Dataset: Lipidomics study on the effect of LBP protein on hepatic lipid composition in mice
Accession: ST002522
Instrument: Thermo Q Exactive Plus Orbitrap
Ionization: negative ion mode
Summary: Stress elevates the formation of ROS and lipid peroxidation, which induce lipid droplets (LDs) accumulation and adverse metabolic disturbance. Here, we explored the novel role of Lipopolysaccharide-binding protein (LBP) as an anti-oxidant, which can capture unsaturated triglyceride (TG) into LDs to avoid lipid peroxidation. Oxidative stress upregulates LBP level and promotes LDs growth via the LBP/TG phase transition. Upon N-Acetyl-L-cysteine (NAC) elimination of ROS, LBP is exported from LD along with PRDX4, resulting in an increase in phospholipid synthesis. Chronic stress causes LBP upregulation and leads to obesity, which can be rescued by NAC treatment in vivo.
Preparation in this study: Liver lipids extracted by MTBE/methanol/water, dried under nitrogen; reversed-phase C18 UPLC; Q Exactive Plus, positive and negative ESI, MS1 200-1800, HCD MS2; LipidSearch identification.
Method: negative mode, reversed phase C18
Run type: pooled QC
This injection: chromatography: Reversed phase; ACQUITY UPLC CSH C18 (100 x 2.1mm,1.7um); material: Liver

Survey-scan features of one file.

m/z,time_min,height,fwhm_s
439.2052,3.30,3.1e5,11
299.9169,3.30,3.1e5,15
544.1397,3.30,2.3e5,10
508.2102,3.30,2.2e5,5
413.2061,3.30,1.8e5,10
539.1695,3.30,1.8e5,12
588.3273,3.30,1.7e5,13
699.1196,3.30,1.7e5,11
463.1884,3.30,1.6e5,10
465.2044,3.30,1.5e5,10
225.8954,3.30,1.5e5,8
747.4218,3.30,1.5e5,8
316.8851,3.30,1.5e5,127
203.0584,3.30,1.5e5,46
752.3926,3.30,1.5e5,5
501.1756,3.30,1.5e5,11
433.1878,3.30,1.4e5,11
485.1975,3.30,1.4e5,11
441.1284,3.30,1.3e5,8
390.8692,3.30,1.3e5,10
558.1504,3.30,1.3e5,11
233.9285,3.30,1.2e5,8
232.9299,3.30,1.1e5,5
437.2094,3.30,1.0e5,10
356.9203,3.30,9.6e4,151
637.1494,3.30,9.5e4,8
569.1627,3.30,8.9e4,10
773.4206,3.30,8.7e4,8
365.8824,3.30,8.4e4,38
761.5316,3.30,8.1e4,11
522.1917,3.30,7.8e4,8
207.9292,3.30,7.6e4,11
715.0925,3.30,7.5e4,8
371.2178,3.32,6.6e5,11
607.4699,3.32,3.0e5,7
351.2517,3.32,2.4e5,10
226.9641,3.32,2.0e5,60
517.1474,3.32,1.9e5,10
253.2154,3.32,1.6e5,18
417.2106,3.32,1.2e5,11
459.3242,3.32,1.1e5,15
449.1229,3.32,1.0e5,11
349.2361,3.32,1.0e5,11
693.4503,3.32,9.5e4,12
629.4513,3.32,8.8e4,7
404.8793,3.32,8.6e4,33
443.8626,3.32,7.8e4,15
823.4018,3.32,7.7e4,8
310.9289,3.34,8.3e5,168
384.8722,3.34,1.8e5,22
294.9513,3.34,1.6e5,162
772.4727,3.34,1.5e5,9
565.1689,3.34,1.2e5,12
520.8480,3.34,1.1e5,29
631.1332,3.34,1.1e5,10
767.1061,3.34,8.9e4,8
726.4518,3.34,8.0e4,12
304.9121,3.37,8.3e5,118
248.8981,3.37,2.3e5,144
414.8870,3.37,8.9e4,55
514.8298,3.37,7.8e4,25
446.8430,3.37,7.8e4,14
692.4470,3.39,2.2e5,11
618.3746,3.39,7.9e4,8
342.2449,3.41,9.0e4,9
585.3554,3.41,8.2e4,12
329.2464,3.44,3.1e5,9
554.3793,3.46,1.9e5,12
650.3619,3.48,1.2e5,12
507.1182,3.48,1.1e5,12
461.1133,3.48,9.3e4,10
582.3747,3.50,8.5e5,12
477.3014,3.50,2.3e5,14
285.9066,3.53,1.1e5,12
354.2992,3.53,1.0e5,10
463.2860,3.55,6.9e5,11
466.1635,3.55,2.5e5,10
491.1869,3.55,2.3e5,12
515.1694,3.55,2.0e5,12
439.1885,3.55,1.6e5,11
699.4213,3.55,1.5e5,10
775.4034,3.55,1.4e5,10
675.1198,3.55,9.1e4,7
465.1876,3.57,2.2e5,15
534.1506,3.57,1.5e5,11
532.2985,3.57,1.4e5,10
541.1688,3.57,1.1e5,17
425.1607,3.57,9.5e4,11
415.2059,3.57,8.7e4,11
602.1386,3.57,7.7e4,11
725.4207,3.57,7.5e4,8
313.2727,3.59,1.0e6,10
402.2986,3.59,1.8e5,8
347.2180,3.59,1.2e5,12
381.2599,3.59,1.1e5,10
466.3275,3.69,3.2e5,11
494.3223,3.71,7.9e5,22
562.3094,3.71,1.3e5,12
643.2617,3.76,2.4e5,10
561.3548,3.76,1.3e5,10
551.3260,3.76,1.1e5,10
722.4578,3.78,5.4e5,18
790.4448,3.80,8.5e4,18
329.2464,3.85,2.7e5,11
669.2775,3.92,3.9e5,11
587.3709,3.92,2.4e5,10
577.3422,3.92,1.9e5,12
541.3654,3.92,9.4e4,11
604.3606,3.92,9.3e4,10
305.2467,3.94,1.6e5,12
247.8080,4.08,2.0e5,62
318.7351,4.10,9.2e5,54
249.8061,4.10,9.6e4,11
634.4056,4.13,8.4e4,16
601.2763,4.15,8.7e5,11
737.2502,4.15,2.2e5,12
799.2207,4.15,1.7e5,12
679.2186,4.15,1.2e5,12
611.2313,4.15,1.1e5,11
563.2686,4.15,9.0e4,11
550.2791,4.17,5.5e5,12
669.2629,4.17,4.0e5,12
595.2594,4.17,3.7e5,11
663.2464,4.17,3.6e5,10
468.2991,4.17,2.7e5,11
731.2329,4.17,2.5e5,11
953.5940,4.17,1.3e5,8
747.2065,4.17,1.2e5,12
585.2511,4.17,1.1e5,12
815.1936,4.17,1.0e5,11
867.2066,4.17,1.0e5,12
549.2624,4.17,8.9e4,11
523.2597,4.20,2.2e5,12
211.8809,4.20,8.0e4,45
306.9354,4.22,2.3e5,50
664.3775,4.24,2.3e5,12
622.4061,4.26,8.7e4,12
732.3646,4.26,8.4e4,10
228.9582,4.28,1.1e5,129
403.2614,4.28,1.0e5,12
540.3274,4.33,7.0e5,5
452.2755,4.33,2.2e5,5
478.2911,4.33,1.9e5,5
566.3434,4.33,1.4e5,7
353.2674,4.49,1.0e5,15
331.2622,4.51,2.4e5,10
582.8175,4.54,8.6e4,31
377.2703,4.56,1.8e5,25
576.3254,4.56,1.6e5,12
517.1690,4.56,1.3e5,14
267.1419,4.56,9.9e4,11
215.0307,4.56,8.4e4,22
560.8826,4.56,7.8e4,46
255.2311,4.58,8.7e5,15
293.1738,4.58,4.0e5,27
576.8605,4.58,3.4e5,51
442.1637,4.58,2.8e5,10
441.1877,4.58,2.6e5,14
467.1869,4.58,2.6e5,12
288.9345,4.58,2.6e5,60
491.1701,4.58,2.5e5,12
644.8477,4.58,1.9e5,56
594.3928,4.58,1.5e5,10
534.3527,4.58,1.2e5,10
518.8286,4.58,9.9e4,38
502.8556,4.58,9.6e4,30
208.0633,4.58,8.2e4,10
654.8032,4.58,7.9e4,55
651.4221,4.60,2.0e5,10
510.1506,4.60,1.8e5,12
415.1886,4.60,1.7e5,11
727.4031,4.60,1.5e5,11
660.8199,4.60,1.3e5,50
570.8436,4.60,1.1e5,44
492.8956,4.60,1.1e5,38
566.8340,4.60,1.1e5,203
586.8163,4.60,1.1e5,31
650.8024,4.60,1.0e5,30
712.8346,4.60,9.3e4,55
677.4213,4.60,7.7e4,8
535.3044,4.63,1.4e5,11
578.1380,4.63,9.1e4,11
638.8303,4.65,8.0e4,105
686.8349,4.67,8.3e4,60
547.3041,4.72,8.5e4,11
479.3170,4.74,6.5e5,14
618.8486,4.74,1.1e5,48
390.8692,4.74,7.5e4,30
791.5796,4.76,3.5e5,10
650.8646,4.76,1.7e5,96
543.1847,4.76,1.2e5,18
404.8791,4.76,1.1e5,37
508.8729,4.79,4.5e5,49
468.1790,4.79,4.0e5,10
493.2025,4.79,3.3e5,11
592.8334,4.79,2.6e5,42
530.8629,4.79,2.5e5,57
722.5951,4.79,2.5e5,8
779.4339,4.79,1.3e5,11
701.3411,4.79,1.1e5,8
